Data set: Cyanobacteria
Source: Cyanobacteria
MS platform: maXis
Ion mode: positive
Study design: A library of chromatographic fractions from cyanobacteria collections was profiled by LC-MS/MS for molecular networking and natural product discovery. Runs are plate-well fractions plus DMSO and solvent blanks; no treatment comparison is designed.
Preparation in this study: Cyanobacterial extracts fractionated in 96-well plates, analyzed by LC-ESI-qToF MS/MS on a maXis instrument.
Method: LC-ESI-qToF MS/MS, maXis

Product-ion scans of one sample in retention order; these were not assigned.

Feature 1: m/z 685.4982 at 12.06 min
683.4318=100
618.4064=23
683.5656=16
620.4255=15
226.9487=9
305.2962=9
331.1736=9
127.0478=8
631.3055=8
682.4191=8
398.2469=8
679.4706=8
621.4509=8
307.2639=8
622.0497=8
635.3168=8
211.2090=8
245.1501=8
377.1953=8
129.9850=7
243.9427=7
215.0612=7
383.2719=7
569.2933=7
579.0972=7
590.2797=7
297.2862=7
353.2771=7

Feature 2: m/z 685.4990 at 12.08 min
683.4319=100
682.5735=20
683.5461=19
682.9152=17
311.9278=14
618.4097=14
682.4214=13
620.4202=12
683.5168=12
150.1256=11
682.3527=11
682.6371=10
683.6055=10
255.1297=9
430.9023=8
494.2514=8
614.3289=8
619.4140=8
167.0331=8
226.9527=8
233.1917=7
361.2662=7
379.9249=7
512.3448=7
223.1376=7
429.2680=7
499.4723=7
413.2903=7

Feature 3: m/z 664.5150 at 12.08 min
662.4390=100
661.4834=62
660.9062=49
283.2642=44
362.9276=39
661.9073=39
310.2816=38
555.2460=38
620.4229=37
576.3947=36
243.9489=35
396.2224=35
153.1700=34
97.0657=33
143.1031=33
158.9673=33
617.5464=33
107.0831=32
588.3860=32
397.0961=31
364.2224=31
488.4113=31
142.9365=30
275.2074=30
284.2970=30
307.1174=30
438.2823=30
588.5116=30

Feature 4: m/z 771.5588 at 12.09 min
226.9526=100
498.8926=39
634.4305=36
566.8866=32
713.6378=31
767.4702=27
769.5894=26
336.7229=24
769.6376=23
724.5826=21
637.4059=21
769.6824=20
362.9315=20
555.3070=20
690.4859=20
265.1237=19
276.0763=19
500.9142=19
698.9778=18
108.0788=18
333.2119=18
437.3039=18
447.8972=18
728.8474=18
546.0376=17
633.4524=17
150.1313=17
159.1153=17

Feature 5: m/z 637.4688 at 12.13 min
226.9456=100
158.9609=85
362.9248=68
379.1866=67
294.9320=65
634.3369=56
255.2282=55
283.2554=55
634.4561=54
430.9122=50
395.1890=50
282.3130=42
303.1998=42
635.4991=41
244.1345=41
344.2010=41
363.2191=40
282.2562=38
534.8405=38
206.1546=37
393.1154=37
301.2164=35
380.1810=35
569.3065=35
232.9782=34
439.2061=34
620.9660=34
634.5374=34

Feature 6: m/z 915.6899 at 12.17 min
912.5842=100
913.5758=74
659.3617=73
495.5655=72
494.5657=62
911.6240=61
913.8063=57
911.5716=55
226.9530=51
812.4628=45
257.0970=44
789.9807=40
811.4695=38
362.9214=37
848.6772=35
529.3409=34
576.4018=34
753.5497=33
913.5147=33
605.4385=32
912.1174=31
405.2612=31
573.4769=31
791.6447=30
845.5728=30
266.1735=29
881.5230=29
253.1174=28

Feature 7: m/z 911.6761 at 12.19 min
659.3567=100
753.5484=55
494.5720=48
852.5757=48
504.3519=47
660.3530=45
851.5626=43
315.1915=41
909.6603=41
109.1040=40
343.0610=37
407.2988=36
839.8940=36
569.5046=35
301.1748=33
619.4121=33
753.5973=33
274.1640=32
492.5696=32
644.5314=32
792.6288=32
242.2785=32
270.9739=32
430.9215=32
890.7106=31
350.2003=30
522.5957=30
226.9464=30

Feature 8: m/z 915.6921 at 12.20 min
812.4584=100
913.6532=85
226.9532=83
911.5879=83
811.4573=75
913.5907=70
677.9689=69
912.5889=66
852.5731=46
496.5831=45
659.3535=43
282.1488=43
275.1631=42
425.3168=42
481.2744=42
113.0783=41
494.5646=40
659.4666=40
912.8134=40
912.8553=40
851.8156=40
304.9957=38
249.1878=37
315.1998=37
913.7480=37
266.9205=36
425.9368=36
827.7458=36

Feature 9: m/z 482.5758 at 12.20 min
441.2925=100
254.2804=40
442.3029=39
258.2817=24
464.5216=24
479.3128=22
480.5160=21
147.0789=21
313.1716=21
343.1408=20
436.2535=20
412.2128=19
268.2975=18
324.1550=18
265.9622=18
301.0847=18
161.1365=17
226.9486=17
263.2787=17
283.3367=17
289.0868=17
360.2211=17
276.1741=17
331.2045=16
479.2283=16
480.4506=16

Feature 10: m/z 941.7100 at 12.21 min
811.4554=100
802.5494=85
226.9494=68
801.5467=50
522.5889=37
430.9105=30
937.7788=30
938.6946=30
173.1177=28
522.6452=28
939.6603=28
389.3126=27
419.2891=26
587.4325=26
812.4618=26
221.1197=25
299.1610=25
774.5703=25
795.6130=25
247.1344=25
251.1234=25
497.3017=25
758.6198=24
938.6218=24
319.2260=24
779.5698=24
879.4552=24
243.2085=23

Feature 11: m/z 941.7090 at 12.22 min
811.4584=100
801.5540=83
522.5945=58
226.9486=52
659.3594=41
937.6609=38
938.6709=37
879.4471=31
802.5538=30
804.5557=30
812.4724=28
263.1367=27
498.8949=26
599.8789=26
430.9044=25
939.5027=25
939.6777=25
349.2066=24
660.3644=24
702.8859=24
845.8386=24
763.7536=23
276.1676=23
673.5385=23
622.5482=22
523.6015=22
562.4787=22
806.5512=21

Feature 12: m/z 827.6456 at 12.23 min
523.3245=100
545.3002=99
825.6719=89
825.7556=82
825.5556=80
243.1744=74
546.3146=64
547.3008=62
766.7758=60
285.0175=59
343.2231=57
435.3066=57
305.1749=56
513.3428=56
556.8671=56
331.1865=55
663.4362=55
110.9449=54
232.9445=54
622.4360=54
329.2086=53
174.0564=52
593.3026=52
826.0753=52
150.0599=51
173.1283=51
600.4883=51
756.5170=51

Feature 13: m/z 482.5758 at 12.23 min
441.2981=100
480.5091=53
442.2992=40
443.3007=35
464.5188=32
349.1731=31
454.4451=25
480.3452=24
215.0982=24
465.5116=24
210.1133=23
257.2722=23
265.9656=22
230.2493=22
213.2431=22
389.4227=22
240.2755=21
255.2939=21
441.1554=21
153.0831=20
371.1578=19
465.4558=19
195.1451=19
254.2854=19
440.8211=19
259.2902=18
303.0701=18
259.7101=18

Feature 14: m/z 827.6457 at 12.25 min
523.3215=100
545.3069=96
524.3271=82
419.3423=42
825.5520=41
824.6461=38
666.5049=37
226.9499=35
161.1290=33
304.1277=32
546.3150=32
150.1282=31
158.9690=31
299.0683=31
575.3319=31
381.3014=30
403.3524=30
500.2975=30
157.0928=29
273.1270=29
765.6467=29
203.0575=29
339.2964=29
288.2315=28
333.0070=28
547.3238=28
364.0651=27
457.3684=27

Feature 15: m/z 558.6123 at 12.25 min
555.3831=100
556.5201=88
554.8309=77
125.1055=76
470.3156=76
303.2376=69
554.8872=68
526.3735=63
323.1385=60
471.2914=60
525.8578=60
359.0364=59
499.3499=59
271.8984=56
217.0932=53
421.9258=52
149.1302=51
283.2632=51
455.1878=51
555.2013=51
177.1444=49
444.2077=49
488.2375=49
532.5781=49
555.6055=49
226.9487=48
441.4062=47
529.2858=47

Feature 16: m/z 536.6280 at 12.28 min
284.2946=100
282.3142=55
534.5575=36
119.0834=34
268.9664=31
265.9630=30
58.0780=28
256.2615=27
478.5293=27
337.8252=25
255.1128=24
337.1379=21
454.2544=21
470.2423=21
131.0871=20
534.8263=20
312.9853=20
471.8187=20
130.1229=19
270.3140=19
534.3367=19
144.0873=19
433.2085=19
506.6023=18
533.5560=18
292.2252=18
362.9308=18
337.2841=18

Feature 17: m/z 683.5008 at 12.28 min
150.1283=100
681.5453=89
681.3557=78
627.6033=71
680.4926=70
618.4082=68
272.2366=66
196.0581=57
617.3658=57
243.1156=55
455.3111=55
253.1428=54
372.2092=54
249.1723=53
130.1569=52
681.4077=52
171.0556=49
509.5583=49
545.2822=49
283.2633=48
663.4599=48
435.3317=46
493.8866=46
598.7733=46
650.4051=46
679.6182=46
263.1627=45
440.2491=45

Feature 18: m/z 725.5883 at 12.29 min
469.2764=100
497.3080=57
498.3116=31
470.2773=30
685.4387=25
285.2425=16
211.2044=13
686.4347=12
471.2792=10
678.5551=10
313.2714=9
239.2407=8
185.0381=8
165.0503=7
286.2463=7
255.1763=7
722.6077=7
243.0832=6
722.5046=6
447.2951=6
721.5137=6
151.1541=6
710.5953=5
719.7131=5
475.3235=5
179.1444=5
537.5773=5
563.4590=5

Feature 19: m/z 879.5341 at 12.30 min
811.4586=100
812.4617=50
583.2561=17
813.4581=15
555.2234=14
217.1064=11
471.1049=8
615.6462=7
814.4644=7
725.5195=7
233.9084=7
276.1313=7
815.4993=6
816.5061=6
520.3417=6
877.5157=6
265.9579=6
443.3107=6
556.2194=6
225.0880=5
226.9505=5
255.2240=5
393.2374=5
417.2667=5
477.2373=5
481.3281=5
498.3068=5
877.6549=5

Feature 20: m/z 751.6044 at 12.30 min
469.2756=100
747.8394=40
470.3001=33
747.5571=29
711.3801=27
523.3346=26
749.6124=24
101.0240=23
341.1507=23
495.3249=21
620.4226=21
748.4982=21
748.5865=21
205.1955=20
340.2929=20
230.1014=20
397.1974=20
282.9619=19
564.5007=19
145.0516=19
578.3335=19
613.3672=19
174.9371=19
211.2023=19
223.1426=19
285.2427=19
429.3692=19
469.2029=19

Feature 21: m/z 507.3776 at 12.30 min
504.5194=100
505.5178=89
422.2121=61
505.3298=54
474.8493=53
284.8228=51
226.9531=47
254.2775=44
505.7695=44
366.1336=43
394.3076=43
276.1313=42
421.2109=42
149.0185=41
374.2197=41
265.9690=40
498.3989=39
343.2010=38
504.8435=37
253.1174=36
475.4088=36
130.1569=35
207.1385=35
465.5075=35
176.0998=34
497.5063=34
232.9720=32
363.2568=32

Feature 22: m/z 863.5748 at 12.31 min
725.5146=100
726.5180=89
792.5939=34
859.5384=28
860.5359=18
315.1859=18
861.5601=18
585.2646=16
793.6155=15
165.1321=14
300.9641=13
469.2818=12
342.0076=12
375.2521=12
860.6152=12
727.5204=11
732.4427=11
523.6033=11
561.5024=11
230.9958=11
324.1660=10
859.6284=10
428.3637=10
470.2821=10
794.6106=10
178.9979=10
556.3864=10
511.3566=10

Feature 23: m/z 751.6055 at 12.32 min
469.2751=100
523.3212=51
470.2758=20
749.5825=14
749.5397=13
285.2424=13
471.2928=13
211.2062=12
748.8618=11
219.1359=10
747.8537=10
495.3055=10
709.3751=9
748.5902=8
133.0998=8
747.6518=8
150.0990=8
205.0816=7
233.1148=7
683.4337=7
143.0763=7
361.2344=7
641.5240=7
167.1405=7
243.1715=7
339.2831=7
742.4240=7
469.3841=7

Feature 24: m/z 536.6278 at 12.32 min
284.2934=100
534.5657=36
119.0834=29
534.4188=24
282.3137=24
254.2913=22
340.3573=22
533.4559=22
209.1252=20
266.1541=19
107.0847=17
534.2856=17
116.0947=17
285.2938=17
153.1522=17
122.1078=16
227.2547=16
201.1621=15
326.3445=15
477.3244=15
312.3098=15
330.8355=15
430.1201=15
129.9879=15
411.2764=15
91.0504=14
255.2813=14
268.2940=14

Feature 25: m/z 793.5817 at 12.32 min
725.5165=100
726.5202=33
727.5216=14
469.2751=13
790.4849=11
563.4589=8
789.4734=7
456.8241=7
791.4848=6
497.3013=6
299.0788=6
564.4691=5
565.4667=5
344.2220=5
313.2820=5
727.4640=5
725.8819=4
273.2291=4
464.8895=4
144.1447=4
215.1537=4
285.2441=4
475.3743=4
485.2260=4
498.3092=4
747.4964=4
558.8509=4
130.1571=4

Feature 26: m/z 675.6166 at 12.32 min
235.1290=100
263.1608=60
347.2530=30
236.1349=28
673.5323=18
348.2606=12
194.1273=12
475.4111=11
346.2443=11
350.2701=11
264.1692=11
515.4518=9
197.9714=9
673.4885=9
291.1935=9
363.2380=9
222.1556=9
401.9351=8
304.2668=8
345.2417=8
633.4398=8
249.1441=8
193.1184=7
207.1013=7
149.0987=7
142.0224=7
349.2786=7
673.4073=7

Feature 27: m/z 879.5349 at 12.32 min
811.4636=100
812.4615=57
583.2525=20
813.4775=16
329.0319=14
217.1075=14
226.9484=13
555.2147=13
286.1543=12
498.3034=12
876.4728=11
875.1478=9
466.5644=9
485.1997=9
611.3976=8
471.1109=8
330.0289=8
393.3007=8
491.3118=8
650.6285=8
651.4612=8
165.1194=7
186.0903=7
200.9477=7
231.0853=7
505.2596=7
232.9386=7
283.2546=7

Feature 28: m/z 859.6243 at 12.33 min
725.5150=100
726.5170=33
792.5923=32
226.9441=23
466.5331=15
442.3048=14
441.2961=11
469.2739=11
727.5209=9
223.1278=9
735.6239=8
857.7542=8
430.2398=8
582.3510=8
420.2926=8
294.9359=8
300.9677=8
539.3783=8
764.9974=8
857.6539=8
133.0608=8
333.2433=8
557.4123=8
439.2476=7
133.1044=7
319.2122=7
545.3521=7
702.5149=7

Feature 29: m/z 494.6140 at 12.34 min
226.9516=100
455.3127=86
242.2874=49
491.4002=46
158.9616=36
228.2339=33
169.8736=30
492.8173=29
349.2181=27
295.1480=27
254.2923=24
394.4027=24
275.9001=24
447.3214=24
437.2416=23
215.0546=23
481.3765=23
326.8086=22
210.1136=20
362.9216=20
456.3056=19
491.3014=19
362.2111=18
411.0023=18
491.5336=18
492.3006=18
452.4755=18

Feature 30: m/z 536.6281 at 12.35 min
284.2942=100
534.3298=37
256.2605=23
533.3500=20
534.5602=20
123.1193=20
254.2861=19
345.2763=19
256.8641=18
311.3611=18
401.2812=17
318.7920=17
265.9609=17
282.3225=17
377.2017=16
510.0079=16
158.1548=16
469.9838=15
293.2400=15
129.9823=15
498.4348=15
479.3005=14
158.9692=14
255.2210=14
270.3128=14
175.1452=14
340.3575=14
241.2700=13

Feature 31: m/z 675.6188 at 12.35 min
235.1293=100
263.1617=87
264.1668=29
347.2576=23
349.2710=20
629.5458=20
348.2601=17
350.2703=15
475.4100=14
346.2495=13
236.1317=12
304.2700=11
136.1128=11
250.1913=9
631.5548=9
194.1281=9
234.1566=9
291.1889=9
610.4781=8
607.4255=8
515.4326=8
170.0578=7
292.2356=7
237.1471=7
630.5524=7
673.5433=7
476.4186=7
672.4291=7

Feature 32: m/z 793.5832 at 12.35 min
725.5172=100
726.5228=41
789.4797=21
563.4659=20
727.5192=17
791.4815=15
791.5281=14
497.3073=14
470.2890=13
469.2719=12
498.3148=12
747.5215=11
518.3519=11
790.4724=11
338.2461=10
757.5417=10
158.9641=10
204.0599=10
790.5743=9
191.1436=9
135.1140=9
253.0416=9
235.1306=9
704.7428=8
343.2161=8
515.3608=8
567.2277=8
725.2283=8

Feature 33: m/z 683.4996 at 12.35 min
150.1285=100
311.2909=78
151.0368=50
641.5545=50
206.1203=49
243.9480=48
388.3832=48
359.1989=47
523.3788=45
213.1590=42
272.0858=42
297.2790=42
467.5366=42
522.6006=42
597.3138=41
667.4872=39
162.9835=38
265.1779=38
435.2199=38
601.4402=38
265.2492=36
477.2159=36
496.2823=36
681.3161=36
237.1428=35
409.1947=35
466.1864=35
401.9792=34

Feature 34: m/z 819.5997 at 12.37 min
751.5327=100
752.5347=59
753.5362=22
469.2772=16
816.5140=12
773.5123=8
523.3277=7
524.3271=6
815.5002=6
751.2065=5
470.2723=5
517.3818=5
497.3003=5
165.0912=5
135.1185=4
650.2834=4
817.5202=4
265.2490=4
285.2394=4
243.0815=4
337.1562=4
447.8999=4
762.7205=4
810.8865=4
281.0555=4
555.2906=4
327.2246=4
385.2402=4

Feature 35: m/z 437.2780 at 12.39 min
371.1624=100
149.0223=43
435.3068=40
173.1153=36
339.8949=34
145.1235=32
398.1380=32
300.9676=32
334.0866=31
370.9472=30
434.2612=28
246.2252=28
369.0083=26
233.0632=25
116.0476=24
225.1268=24
150.0186=24
245.1491=23
158.9641=23
252.8706=22
187.1396=22
228.2638=21
371.2309=21
389.1835=21
284.9538=20
339.1432=20
435.2137=20
302.9841=18

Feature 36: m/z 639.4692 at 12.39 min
637.4100=100
569.3079=87
108.0812=41
570.3284=37
221.1466=30
469.1340=30
437.9015=29
327.1071=29
395.2091=29
635.2341=29
606.8797=28
255.2304=28
636.5593=27
221.1170=26
362.9195=25
324.3130=24
295.2094=23
311.2977=23
437.2188=23
158.9616=22
224.0800=22
300.9676=22
619.5731=22
323.1422=22
595.4570=22
635.3895=22
146.1033=21
226.9478=21

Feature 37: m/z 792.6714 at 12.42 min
789.4790=100
563.4660=72
325.2323=71
564.4655=54
790.6210=49
726.5194=45
725.5161=43
361.2497=42
790.4774=40
255.2369=39
155.1089=38
789.6139=37
510.2461=36
536.5735=36
326.2368=35
625.3922=35
669.4423=35
226.9526=34
429.2870=34
130.1581=33
168.9851=33
370.9512=33
468.2209=33
525.4796=33
672.3854=33
710.3642=33
788.9151=33
142.9360=32

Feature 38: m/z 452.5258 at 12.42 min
228.2351=100
385.1701=89
298.3222=83
300.3191=81
301.1404=78
432.2567=78
319.2905=76
229.2411=75
393.2416=75
285.0749=70
394.2169=70
417.2223=68
232.9721=67
317.9052=67
406.1673=63
214.2499=62
288.1541=62
216.9209=60
221.1082=60
312.3310=59
238.0445=57
365.1255=57
284.2910=56
317.0862=56
377.2171=56
256.2654=52
450.3431=52
413.2809=43

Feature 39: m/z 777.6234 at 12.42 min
495.2922=100
469.2667=97
644.4343=93
226.9504=91
775.5519=88
549.3232=81
96.0816=76
521.3457=72
265.1390=69
523.3469=69
145.0517=67
345.2383=65
617.3661=65
185.1225=64
646.4701=63
734.5883=63
315.2003=61
249.1473=60
275.1654=59
455.3555=59
457.2922=59
230.2133=57
317.1889=57
322.1308=57
433.2212=57
551.4337=57
717.9156=57
311.0591=56

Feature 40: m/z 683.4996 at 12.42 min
150.1310=100
151.1307=70
615.3405=41
681.4065=36
679.9143=34
680.4323=31
222.1154=30
651.4006=30
663.4625=30
207.1043=29
252.8739=29
625.4370=29
124.1193=27
130.1071=26
597.3429=26
450.2302=26
613.8309=26
680.7137=26
363.1964=25
614.3339=25
226.9504=24
238.0998=23
331.1688=23
410.0466=23
617.3958=23
199.0902=23
347.2129=23
471.3868=23

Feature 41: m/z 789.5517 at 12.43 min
563.4694=100
725.5128=63
726.4996=62
243.9405=61
787.5618=57
306.1336=57
226.9528=50
494.5637=49
712.3864=43
564.4604=41
447.9025=41
362.9201=40
430.9254=40
515.8909=40
207.1444=39
202.0522=38
430.3556=37
727.2661=36
786.6432=36
787.6602=36
130.1547=34
466.5388=34
167.1046=34
497.3187=34
523.5927=34
757.0433=33
785.6615=32
787.4503=32

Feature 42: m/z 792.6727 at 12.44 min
789.4802=100
226.9507=82
362.9231=47
564.4637=35
725.5153=33
277.2191=32
325.2314=32
772.5018=31
343.2419=29
563.4662=29
555.2114=28
273.1537=26
217.1199=24
508.5979=24
175.1084=24
468.9276=24
622.8719=24
179.0301=23
323.0459=23
328.3322=23
717.8945=23
270.9775=23
744.3235=23
185.0413=22
209.0419=22
363.2383=22
376.3211=22
494.5728=22

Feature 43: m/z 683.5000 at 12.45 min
150.1266=100
158.9609=52
617.5576=42
166.0618=39
613.3392=39
660.9689=38
258.1958=36
469.3456=36
641.7715=36
681.3423=34
565.6176=33
588.5048=32
283.2602=32
631.2935=31
597.2750=30
681.5417=30
258.1191=29
413.3335=29
520.5738=29
604.9153=29
348.0923=28
643.3857=28
580.5856=28
312.3241=27
473.0909=27
577.4587=27
589.4357=27
625.4073=27

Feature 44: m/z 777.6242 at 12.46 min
497.3070=100
521.3036=24
498.3092=20
522.3104=19
774.6602=17
495.2848=16
775.6028=15
147.1202=13
226.9510=13
430.9090=13
469.2809=13
275.1615=12
239.2342=12
499.3096=12
337.2721=11
523.3088=11
773.6610=11
712.4213=11
362.9185=11
359.2167=10
774.5776=10
136.1134=10
243.0754=9
506.5669=9
774.2338=9
343.0649=9
642.4168=9
243.9427=9

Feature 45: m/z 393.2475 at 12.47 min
158.9642=100
226.9488=82
277.1444=51
327.2312=37
363.2178=36
186.9955=31
362.7794=30
123.9664=30
325.0519=30
216.9498=27
333.1745=26
328.2204=26
375.1561=26
390.2051=26
391.2273=25
391.2413=21

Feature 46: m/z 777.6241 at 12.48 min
497.3080=100
521.3064=42
498.3118=20
226.9500=19
313.2741=17
522.3145=16
242.2819=13
203.0513=12
644.4320=12
239.2347=10
337.2703=9
775.4485=9
775.5801=9
735.5920=8
775.8812=8
523.3199=8
773.5156=8
643.9006=8
475.3304=7
249.1505=7
145.0493=7
189.1624=7
715.5131=7
712.4071=7
774.6606=7
145.1044=6
205.1615=6
469.2707=6

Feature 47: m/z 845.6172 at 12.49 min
777.5461=100
778.5559=49
497.3107=16
779.5544=16
498.3116=12
537.3010=11
573.2751=9
574.2834=9
843.6621=9
780.5689=8
315.1844=7
843.4940=6
842.6462=6
475.3261=6
523.3152=6
800.5299=5
841.5784=5
204.0002=5
844.0715=5
291.0598=5
730.5705=5
799.5311=5
226.9460=5
259.0815=5
697.4453=5
299.0781=5
548.6056=5
842.5551=5

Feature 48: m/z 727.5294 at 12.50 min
685.4334=100
686.4329=65
226.9562=48
725.5151=45
455.3115=43
150.1284=35
215.1393=33
552.8881=33
369.3510=32
292.9641=32
371.1813=32
686.4943=32
692.4720=31
334.9567=30
642.9062=30
660.4931=30
247.1224=29
430.9049=29
288.1542=28
363.1813=28
657.3732=28
437.1817=28
172.1037=27
240.1832=27
567.5502=27
654.9405=27
658.3705=27
681.5189=27

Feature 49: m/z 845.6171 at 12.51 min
777.6238=100
778.6253=58
779.6271=14
573.3392=13
497.3573=10
315.2217=7
799.6027=7
842.6407=6
226.9739=6
521.3596=5
845.6168=5
780.6254=5
286.9436=5
575.3457=5
253.0662=5
778.5536=5
498.3585=4
574.3446=4
801.6066=4
316.2175=4
843.6669=4
185.1297=4
644.4838=4
265.9929=3
522.6489=3
522.3517=3
841.5865=3
423.2150=3

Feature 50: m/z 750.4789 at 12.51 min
709.4491=100
710.4496=38
711.4487=38
712.4494=21
713.4537=7
158.9796=6
693.4072=6
469.3161=5
226.9698=4
748.6149=4
694.4171=4
746.9094=3
651.9262=3
747.6311=3
689.5416=3
708.6415=3
149.1497=3
711.3406=3
747.0118=3
437.2907=3
746.4573=3
209.0593=3
218.1421=3
211.1391=2
336.2835=2
209.1658=2
134.0305=2
293.2038=2

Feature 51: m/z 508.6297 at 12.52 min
441.3432=100
471.1504=42
506.6006=42
158.9846=32
453.8267=31
505.6010=30
404.8322=29
505.5576=29
254.1723=28
497.4529=28
304.9146=27
436.5294=27
374.9266=25
421.2603=25
282.3004=24
257.3166=23
470.3790=23
489.3370=23
183.2095=23
172.0420=22
465.5616=22
437.2805=22
505.8414=22
439.1904=21
475.3426=21
505.4250=15
